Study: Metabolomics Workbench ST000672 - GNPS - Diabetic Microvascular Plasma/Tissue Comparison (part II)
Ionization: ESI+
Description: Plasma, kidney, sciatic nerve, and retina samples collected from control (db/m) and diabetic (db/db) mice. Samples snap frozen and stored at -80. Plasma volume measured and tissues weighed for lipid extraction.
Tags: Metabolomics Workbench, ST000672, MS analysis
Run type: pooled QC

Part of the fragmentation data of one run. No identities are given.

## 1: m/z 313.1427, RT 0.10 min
[91.055 68]
[149.023 100]
[205.085 26]
[239.068 10]
[313.144 42]

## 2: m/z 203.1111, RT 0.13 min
[61.929 6]
[82.995 100]
[101.004 54]
[101.946 19]
[102.088 8]
[143.014 21]
[143.049 73]
[162.007 8]
[168.104 10]
[185.034 5]

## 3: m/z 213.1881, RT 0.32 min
[74.930 4]
[88.113 100]
[89.114 5]
[108.087 4]
[127.085 9]
[153.090 6]
[154.082 6]
[171.113 7]
[196.122 6]
[213.191 25]

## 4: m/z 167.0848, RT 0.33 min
[115.048 5]
[128.057 6]
[151.045 11]
[152.055 66]
[163.047 4]
[164.053 8]
[165.061 100]

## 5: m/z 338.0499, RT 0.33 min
[71.038 21]
[73.035 6]
[88.063 19]
[105.090 6]
[177.042 100]
[179.040 85]
[230.044 9]
[232.044 11]
[285.046 25]
[302.032 9]

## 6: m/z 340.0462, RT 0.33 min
[71.038 15]
[88.065 17]
[90.060 10]
[177.042 35]
[179.040 100]
[181.037 36]
[232.041 8]
[285.041 8]
[287.050 16]
[323.168 9]

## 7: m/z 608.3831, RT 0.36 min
[112.896 16]
[114.894 11]
[244.956 14]
[276.901 17]
[300.947 12]
[444.865 13]
[466.763 15]
[510.249 14]
[591.365 19]
[608.381 100]

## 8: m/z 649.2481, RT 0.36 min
[136.942 85]
[292.872 84]
[299.134 77]
[300.942 92]
[466.952 77]
[469.099 84]
[480.936 100]
[484.894 81]
[567.209 83]
[631.230 81]

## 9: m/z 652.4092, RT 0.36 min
[112.896 23]
[136.941 18]
[276.900 18]
[292.876 100]
[300.949 19]
[316.921 23]
[456.881 40]
[472.854 42]
[554.859 71]
[652.404 19]

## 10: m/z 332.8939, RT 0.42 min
[136.940 100]
[234.917 86]
[332.895 33]

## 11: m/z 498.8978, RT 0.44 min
[136.940 70]
[138.938 77]
[176.877 51]
[234.912 46]
[236.914 85]
[316.907 85]
[318.924 78]
[334.890 68]
[340.885 100]
[425.142 51]

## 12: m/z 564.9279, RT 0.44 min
[136.942 42]
[160.899 68]
[302.936 35]
[302.952 46]
[324.904 60]
[425.136 43]
[464.963 41]
[466.956 54]
[505.030 47]
[564.933 100]

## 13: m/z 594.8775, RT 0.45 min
[209.201 100]
[218.939 37]
[300.952 35]
[316.920 61]
[415.224 49]
[425.146 33]
[496.884 53]
[496.904 37]
[584.264 39]
[594.873 86]

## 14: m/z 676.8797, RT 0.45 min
[136.941 15]
[291.050 22]
[316.924 14]
[398.247 10]
[414.893 12]
[425.140 100]
[578.895 21]
[616.968 19]
[641.168 13]
[676.873 14]

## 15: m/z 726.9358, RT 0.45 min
[377.166 13]
[425.126 100]
[425.140 65]
[426.139 87]
[427.144 27]
[547.133 16]
[629.327 17]
[665.165 22]
[667.156 31]
[667.180 20]

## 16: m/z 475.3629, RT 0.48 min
[88.114 6]
[100.113 8]
[376.259 83]
[475.363 100]

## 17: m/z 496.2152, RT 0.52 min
[398.243 13]
[414.214 100]
[443.318 6]
[461.326 10]
[479.330 5]
[496.216 10]

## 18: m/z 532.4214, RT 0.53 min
[140.145 11]
[157.170 100]
[532.421 93]

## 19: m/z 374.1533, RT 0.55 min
[88.114 12]
[89.118 4]
[148.050 10]
[148.086 4]
[176.081 24]
[201.058 5]
[202.056 6]
[286.150 4]
[287.146 18]
[374.155 100]

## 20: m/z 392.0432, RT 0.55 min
[149.017 13]
[149.027 10]
[270.055 31]
[292.203 7]
[300.143 14]
[332.043 15]
[375.233 44]
[375.298 20]
[376.256 100]

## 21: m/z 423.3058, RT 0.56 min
[277.188 4]
[294.210 5]
[295.193 6]
[304.196 6]
[346.009 22]
[377.258 19]
[378.261 100]
[388.261 5]
[406.262 7]

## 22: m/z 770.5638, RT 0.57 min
[376.258 64]
[377.262 100]
[378.264 61]
[393.285 33]
[394.288 56]
[395.290 35]
[753.513 20]

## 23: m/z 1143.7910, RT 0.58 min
[376.258 64]
[393.285 100]
[751.506 34]
[768.534 90]
[1143.783 25]

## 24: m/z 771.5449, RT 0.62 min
[376.258 42]
[377.261 94]
[378.264 100]
[379.268 37]
[393.284 20]
[394.288 53]
[395.290 54]
[396.292 21]
[754.521 25]
[771.543 55]

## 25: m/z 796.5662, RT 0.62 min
[376.258 37]
[409.162 6]
[410.161 5]
[421.316 100]
[796.569 12]

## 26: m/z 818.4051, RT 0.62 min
[119.087 14]
[281.138 6]
[387.176 27]
[404.203 10]
[414.201 5]
[415.210 100]
[432.236 48]
[801.427 5]
[818.409 40]

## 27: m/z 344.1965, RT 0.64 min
[59.063 77]
[85.030 43]
[98.985 31]
[201.055 27]
[251.003 28]
[285.204 27]
[286.144 76]
[327.007 57]
[327.076 100]
[344.195 99]

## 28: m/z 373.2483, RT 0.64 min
[88.113 80]
[135.044 6]
[201.053 28]
[286.144 100]
[373.248 57]

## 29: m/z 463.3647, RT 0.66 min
[88.113 58]
[376.258 11]
[463.362 100]

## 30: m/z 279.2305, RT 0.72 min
[67.057 6]
[81.071 6]
[98.977 100]
[149.023 34]
[158.997 44]
[159.032 63]
[201.046 23]
[219.055 15]
[219.090 15]
[279.231 37]

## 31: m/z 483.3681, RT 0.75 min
[388.333 16]
[402.343 31]
[412.326 46]
[429.326 13]
[430.336 79]
[447.345 14]
[448.349 100]
[465.356 29]
[466.360 67]
[483.370 95]

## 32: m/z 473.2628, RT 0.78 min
[59.063 18]
[171.105 1]
[400.216 1]
[455.330 1]
[455.354 2]
[473.266 100]

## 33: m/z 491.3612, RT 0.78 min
[100.113 4]
[308.194 15]
[374.246 12]
[392.254 44]
[431.308 4]
[437.339 2]
[455.351 2]
[473.361 6]
[491.361 100]

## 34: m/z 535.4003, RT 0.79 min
[143.152 6]
[144.161 4]
[355.266 5]
[389.268 6]
[405.299 5]
[475.278 20]
[481.359 6]
[499.378 23]
[517.386 27]
[535.392 100]

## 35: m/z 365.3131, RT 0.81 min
[123.118 6]
[226.177 4]
[244.979 1]
[292.226 24]
[365.314 100]

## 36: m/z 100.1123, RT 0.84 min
[53.042 4]
[55.057 100]
[83.087 84]
[100.114 90]

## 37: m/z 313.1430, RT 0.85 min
[65.041 5]
[91.054 59]
[149.023 100]
[205.088 26]
[239.073 4]
[271.934 5]
[296.199 8]
[296.239 7]
[313.144 52]

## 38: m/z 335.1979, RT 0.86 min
[85.101 21]
[137.068 13]
[149.019 47]
[191.140 31]
[210.023 16]
[219.174 34]
[256.964 100]
[256.985 41]
[276.212 9]
[300.259 20]

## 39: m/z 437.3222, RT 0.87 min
[210.191 7]
[256.967 21]
[303.123 7]
[308.208 14]
[374.242 23]
[377.207 8]
[384.318 17]
[392.255 36]
[401.323 8]
[437.322 100]

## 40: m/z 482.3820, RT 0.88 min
[279.229 14]
[315.229 8]
[387.328 10]
[401.339 24]
[411.323 39]
[419.344 8]
[429.336 72]
[447.343 100]
[465.356 93]
[482.378 43]

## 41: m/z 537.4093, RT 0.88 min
[400.178 18]
[405.292 40]
[415.283 19]
[417.225 27]
[477.287 75]
[479.235 19]
[501.390 49]
[502.394 100]
[519.407 59]
[520.413 42]

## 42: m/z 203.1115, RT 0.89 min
[83.000 100]
[84.000 16]
[101.008 71]
[111.009 24]
[143.021 38]
[143.054 71]
[203.110 38]

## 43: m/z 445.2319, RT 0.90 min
[59.065 18]
[364.329 10]
[384.949 7]
[392.328 12]
[409.301 9]
[410.315 7]
[427.317 9]
[428.293 15]
[428.344 27]
[445.234 100]

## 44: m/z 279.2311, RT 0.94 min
[98.976 100]
[149.023 72]
[158.995 47]
[159.032 67]
[201.046 30]
[205.084 6]
[219.020 6]
[219.053 21]
[219.091 16]
[279.235 10]

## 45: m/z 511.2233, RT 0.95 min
[119.085 7]
[215.045 8]
[333.123 6]
[393.144 26]
[433.182 7]
[458.372 7]
[476.392 12]
[493.392 11]
[494.397 5]
[511.224 100]

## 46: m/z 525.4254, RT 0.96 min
[59.064 21]
[319.183 4]
[361.247 5]
[405.240 5]
[465.291 7]
[489.348 4]
[490.363 5]
[507.289 5]
[508.378 5]
[525.425 100]

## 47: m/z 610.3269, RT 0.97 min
[100.112 10]
[393.144 10]
[511.220 47]
[557.439 2]
[575.415 3]
[593.435 3]
[610.327 100]

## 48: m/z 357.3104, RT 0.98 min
[59.063 100]
[88.111 6]
[209.081 6]
[238.939 6]
[255.962 5]
[280.127 5]
[339.129 5]
[357.313 100]

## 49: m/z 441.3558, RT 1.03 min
[321.229 33]
[339.235 6]
[363.321 8]
[377.341 59]
[387.330 56]
[405.334 87]
[423.269 7]
[423.342 46]
[424.319 16]
[441.353 100]

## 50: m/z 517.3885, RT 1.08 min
[104.108 11]
[146.983 11]
[312.261 10]
[457.234 17]
[457.260 6]
[458.235 100]
[463.353 9]
[499.371 28]
[500.390 5]

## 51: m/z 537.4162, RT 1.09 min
[389.345 12]
[477.282 13]
[483.384 16]
[484.380 15]
[501.401 21]
[502.394 50]
[519.403 53]
[520.240 14]
[520.404 15]
[537.409 100]

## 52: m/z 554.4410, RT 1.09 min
[279.231 5]
[389.341 11]
[391.278 6]
[465.370 6]
[483.385 13]
[496.345 5]
[501.396 43]
[519.400 100]
[537.414 58]
[554.440 26]

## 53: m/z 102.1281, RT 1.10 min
[60.047 54]
[60.084 25]
[102.129 100]

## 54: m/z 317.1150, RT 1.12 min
[95.087 4]
[98.978 4]
[196.919 9]
[236.245 7]
[246.229 8]
[256.963 45]
[264.244 13]
[282.246 44]
[300.261 14]
[317.115 100]

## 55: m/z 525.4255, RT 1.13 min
[59.063 21]
[184.071 5]
[307.194 3]
[355.217 3]
[454.340 6]
[465.330 3]
[489.379 4]
[490.340 6]
[508.391 4]
[525.426 100]

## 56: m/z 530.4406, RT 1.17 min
[245.228 13]
[263.237 21]
[279.236 10]
[281.249 100]
[299.254 21]
[317.269 52]
[477.389 9]
[495.404 19]
[513.408 26]
[530.439 47]

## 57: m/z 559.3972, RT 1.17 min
[104.107 2]
[162.956 2]
[337.235 1]
[338.286 1]
[499.217 3]
[500.228 17]
[524.438 1]
[529.307 1]
[541.390 1]
[559.394 100]

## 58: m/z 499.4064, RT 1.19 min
[373.973 57]
[379.266 25]
[418.377 58]
[440.274 49]
[445.341 44]
[446.325 44]
[463.360 100]
[464.338 33]
[481.361 54]
[482.361 51]

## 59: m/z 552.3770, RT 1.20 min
[184.073 17]
[476.315 6]
[494.322 100]
[517.387 6]
[535.401 8]
[552.371 31]

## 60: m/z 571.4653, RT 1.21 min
[59.062 18]
[104.107 10]
[184.072 97]
[185.076 29]
[186.077 22]
[187.074 6]
[535.449 10]
[536.393 14]
[553.339 33]
[571.465 100]

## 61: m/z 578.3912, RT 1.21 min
[184.073 24]
[502.328 6]
[520.339 100]
[578.393 14]

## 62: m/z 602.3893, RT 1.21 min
[184.072 15]
[526.324 6]
[544.339 100]
[602.388 12]

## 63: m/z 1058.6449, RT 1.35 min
[502.334 1]
[520.338 18]
[542.320 8]
[543.325 1]
[544.338 2]
[566.326 6]
[592.336 1]
[798.973 4]
[1039.653 1]
[1058.647 100]

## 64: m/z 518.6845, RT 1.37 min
[146.982 22]
[313.274 34]
[459.246 100]

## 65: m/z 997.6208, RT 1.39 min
[496.339 18]
[502.334 4]
[520.339 100]
[997.623 57]

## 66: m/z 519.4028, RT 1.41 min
[146.981 23]
[313.274 10]
[314.276 29]
[459.249 16]
[460.251 100]
[501.395 13]
[519.399 8]

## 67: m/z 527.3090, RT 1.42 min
[59.063 7]
[104.108 6]
[184.072 3]
[240.099 3]
[313.272 3]
[319.194 2]
[455.186 4]
[468.277 11]
[502.330 7]
[527.312 100]

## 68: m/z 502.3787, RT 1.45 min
[313.273 35]
[319.283 12]
[330.280 9]
[359.203 9]
[361.272 42]
[443.273 100]
[459.233 5]
[484.281 30]
[485.350 23]

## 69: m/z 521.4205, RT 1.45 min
[86.097 4]
[104.108 22]
[105.111 6]
[125.000 7]
[184.073 100]
[185.076 28]
[503.332 54]
[503.406 5]

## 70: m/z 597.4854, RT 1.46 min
[59.063 12]
[184.073 31]
[496.337 100]
[497.344 12]
[498.345 6]
[535.282 4]
[597.479 80]

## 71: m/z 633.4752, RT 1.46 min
[184.072 16]
[517.225 5]
[546.356 100]
[573.254 12]
[573.283 5]
[615.462 5]
[616.193 7]

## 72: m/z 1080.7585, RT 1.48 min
[483.245 8]
[518.321 17]
[534.299 6]
[542.321 100]
[568.343 6]

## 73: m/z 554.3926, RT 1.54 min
[184.073 16]
[478.331 8]
[496.341 100]
[554.392 12]

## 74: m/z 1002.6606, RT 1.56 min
[459.246 2]
[478.328 2]
[496.339 13]
[518.322 7]
[991.672 39]
[992.674 9]
[1002.658 100]

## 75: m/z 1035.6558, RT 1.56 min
[496.339 31]
[497.342 24]
[518.320 3]
[519.337 2]
[763.000 1]
[787.987 2]
[976.512 1]
[1014.660 2]
[1035.650 100]

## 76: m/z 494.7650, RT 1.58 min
[104.110 42]
[184.077 100]
[313.279 24]
[317.129 37]
[476.301 15]
[476.393 15]

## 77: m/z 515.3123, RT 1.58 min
[104.107 9]
[162.948 3]
[240.100 2]
[313.275 3]
[431.190 4]
[475.207 2]
[478.257 2]
[478.333 15]
[485.778 7]
[515.314 100]

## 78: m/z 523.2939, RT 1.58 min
[125.000 5]
[184.073 100]
[185.076 28]
[505.356 12]

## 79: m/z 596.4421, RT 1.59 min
[104.108 9]
[184.072 28]
[478.331 7]
[480.258 4]
[496.340 100]
[497.342 46]
[534.290 15]
[578.365 5]
[578.478 5]
[596.437 14]

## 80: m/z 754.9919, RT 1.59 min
[104.108 5]
[184.073 9]
[459.246 23]
[478.331 8]
[496.340 82]
[497.344 11]
[518.321 100]
[519.326 15]
[754.990 48]

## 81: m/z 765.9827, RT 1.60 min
[459.248 29]
[518.324 100]
[519.326 15]
[765.984 16]

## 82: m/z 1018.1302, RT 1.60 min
[104.108 2]
[184.074 11]
[478.327 2]
[496.338 29]
[497.343 9]
[510.359 2]
[522.354 21]
[523.367 7]
[955.500 2]
[1018.136 100]

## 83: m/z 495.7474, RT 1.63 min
[86.097 5]
[104.108 22]
[125.000 7]
[184.074 100]
[313.274 7]
[478.330 44]

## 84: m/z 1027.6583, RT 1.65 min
[459.256 4]
[496.340 12]
[518.326 15]
[519.325 7]
[991.663 7]
[991.692 5]
[1013.649 16]
[1014.649 11]
[1015.676 8]
[1027.662 100]

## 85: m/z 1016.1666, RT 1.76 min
[496.341 21]
[518.305 5]
[522.360 29]
[523.362 8]
[544.339 43]
[545.327 4]
[991.649 5]
[992.670 4]
[1013.638 4]
[1016.165 100]

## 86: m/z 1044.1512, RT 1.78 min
[184.074 12]
[504.347 8]
[522.355 100]
[523.358 43]
[625.462 4]

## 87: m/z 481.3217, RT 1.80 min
[104.106 6]
[125.000 9]
[181.023 6]
[184.074 10]
[309.301 7]
[339.292 14]
[340.294 100]
[420.252 9]
[445.385 6]
[463.303 42]

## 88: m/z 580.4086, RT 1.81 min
[184.073 13]
[504.347 8]
[522.356 100]
[580.409 14]

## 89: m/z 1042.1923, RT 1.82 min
[502.334 3]
[522.353 18]
[523.362 6]
[536.389 3]
[544.347 3]
[545.338 2]
[594.366 3]
[1018.678 3]
[1040.672 5]
[1042.180 100]

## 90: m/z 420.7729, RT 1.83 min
[112.993 18]
[162.948 21]
[184.073 65]
[192.954 35]
[208.004 19]
[240.101 23]
[296.049 15]
[319.197 32]
[321.214 100]
[420.777 76]

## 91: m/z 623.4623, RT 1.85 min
[104.107 6]
[184.072 33]
[185.077 7]
[343.197 46]
[522.357 100]
[523.358 27]
[523.387 5]
[524.363 6]
[563.432 5]
[570.474 5]

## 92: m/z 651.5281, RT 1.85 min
[59.063 14]
[184.073 7]
[355.214 7]
[371.239 4]
[505.288 3]
[522.354 6]
[591.402 4]
[616.482 4]
[633.476 5]
[651.531 100]

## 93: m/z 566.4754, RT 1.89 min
[435.343 15]
[495.413 13]
[503.408 16]
[506.325 10]
[507.250 56]
[513.427 18]
[521.425 14]
[531.437 100]
[548.439 15]
[549.449 47]

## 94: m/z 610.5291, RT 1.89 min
[279.231 16]
[389.343 7]
[403.359 6]
[435.348 10]
[521.439 5]
[523.359 11]
[539.450 7]
[557.458 45]
[575.468 100]
[593.479 57]

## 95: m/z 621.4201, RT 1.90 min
[104.108 1]
[184.072 2]
[341.185 3]
[458.210 1]
[522.356 11]
[561.310 1]
[561.381 2]
[603.467 1]
[619.443 1]
[621.414 100]

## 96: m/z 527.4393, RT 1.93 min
[59.062 17]
[184.070 9]
[327.196 9]
[468.291 18]
[492.340 7]
[492.431 10]
[504.344 9]
[510.354 14]
[522.348 7]
[527.434 100]

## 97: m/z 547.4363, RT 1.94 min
[184.074 12]
[185.073 7]
[267.217 8]
[323.278 8]
[443.318 32]
[487.309 51]
[488.278 25]
[529.425 15]
[530.365 5]
[547.437 100]

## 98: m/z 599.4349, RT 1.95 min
[59.063 14]
[184.069 14]
[319.195 100]
[511.347 11]
[512.362 12]
[512.378 5]
[539.352 6]
[564.470 5]
[581.384 4]
[582.270 8]

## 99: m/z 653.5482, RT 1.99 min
[59.063 10]
[184.074 1]
[511.363 2]
[522.350 1]
[532.351 1]
[593.353 1]
[593.433 1]
[595.387 1]
[635.431 1]
[653.544 100]

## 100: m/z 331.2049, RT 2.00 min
[91.055 46]
[92.058 29]
[98.984 51]
[149.023 58]
[174.991 15]
[176.986 14]
[201.128 13]
[231.115 14]
[314.161 100]
[316.184 20]

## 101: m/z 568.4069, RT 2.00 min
[184.074 15]
[492.346 7]
[510.356 100]
[568.406 18]

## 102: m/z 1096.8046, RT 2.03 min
[445.266 4]
[502.331 22]
[504.344 41]
[518.323 3]
[520.328 2]
[530.367 3]
[532.338 15]
[544.345 2]
[1096.802 100]

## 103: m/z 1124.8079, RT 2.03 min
[473.266 6]
[530.360 13]
[532.338 96]
[1124.813 100]

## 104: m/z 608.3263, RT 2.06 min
[104.107 4]
[279.231 5]
[433.199 4]
[445.202 5]
[492.281 7]
[548.303 10]
[555.441 8]
[573.452 20]
[591.459 20]
[608.324 100]

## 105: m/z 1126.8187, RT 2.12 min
[473.270 5]
[530.361 18]
[531.363 12]
[532.340 71]
[533.345 5]
[546.354 4]
[1126.830 100]

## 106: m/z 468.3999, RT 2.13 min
[133.086 4]
[283.174 11]
[327.284 7]
[391.357 18]
[397.349 16]
[405.372 18]
[415.357 100]
[433.371 72]
[451.377 36]
[468.394 68]

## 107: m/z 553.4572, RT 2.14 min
[59.064 30]
[296.201 68]
[297.207 33]
[493.321 100]
[495.332 37]
[518.408 26]
[518.431 51]
[535.435 61]
[536.408 34]
[551.695 64]

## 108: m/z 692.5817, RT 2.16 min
[100.112 15]
[413.271 11]
[574.411 12]
[632.431 94]
[632.456 15]
[633.462 13]
[634.441 24]
[639.496 9]
[656.417 10]
[692.580 100]

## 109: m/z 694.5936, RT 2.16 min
[511.330 8]
[573.415 12]
[574.417 50]
[579.528 18]
[579.551 13]
[633.436 10]
[634.438 100]
[635.331 10]
[636.425 8]
[694.599 42]

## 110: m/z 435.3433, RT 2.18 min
[295.175 1]
[296.250 1]
[334.176 2]
[352.210 4]
[362.308 9]
[377.199 8]
[393.229 2]
[399.334 5]
[417.337 12]
[435.345 100]

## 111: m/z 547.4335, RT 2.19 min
[146.982 23]
[341.306 9]
[342.309 32]
[487.279 19]
[488.283 100]

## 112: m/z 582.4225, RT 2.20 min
[184.074 37]
[506.362 4]
[524.372 100]
[582.425 15]

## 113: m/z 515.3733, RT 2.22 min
[247.166 16]
[265.177 24]
[273.182 16]
[291.194 10]
[323.218 2]
[434.409 3]
[456.291 2]
[456.314 5]
[462.409 2]
[515.371 100]

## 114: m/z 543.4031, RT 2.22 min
[104.108 4]
[240.100 3]
[341.309 4]
[484.255 5]
[490.431 2]
[506.295 3]
[506.365 3]
[513.804 2]
[526.448 2]
[543.401 100]

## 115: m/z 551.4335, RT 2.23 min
[295.194 100]
[533.451 4]
[551.432 95]

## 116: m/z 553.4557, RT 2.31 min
[59.064 14]
[339.165 2]
[493.336 10]
[493.372 6]
[517.453 3]
[518.425 5]
[535.464 10]
[536.389 2]
[536.417 7]
[553.457 100]

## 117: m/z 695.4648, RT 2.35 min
[104.109 9]
[546.354 5]
[554.335 100]
[554.836 33]
[562.318 6]
[580.534 5]
[605.189 10]
[635.445 9]
[695.465 34]

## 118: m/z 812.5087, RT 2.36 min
[104.109 4]
[184.074 7]
[471.299 2]
[506.355 4]
[506.378 2]
[524.370 22]
[525.372 5]
[530.377 32]
[577.297 4]
[812.516 100]
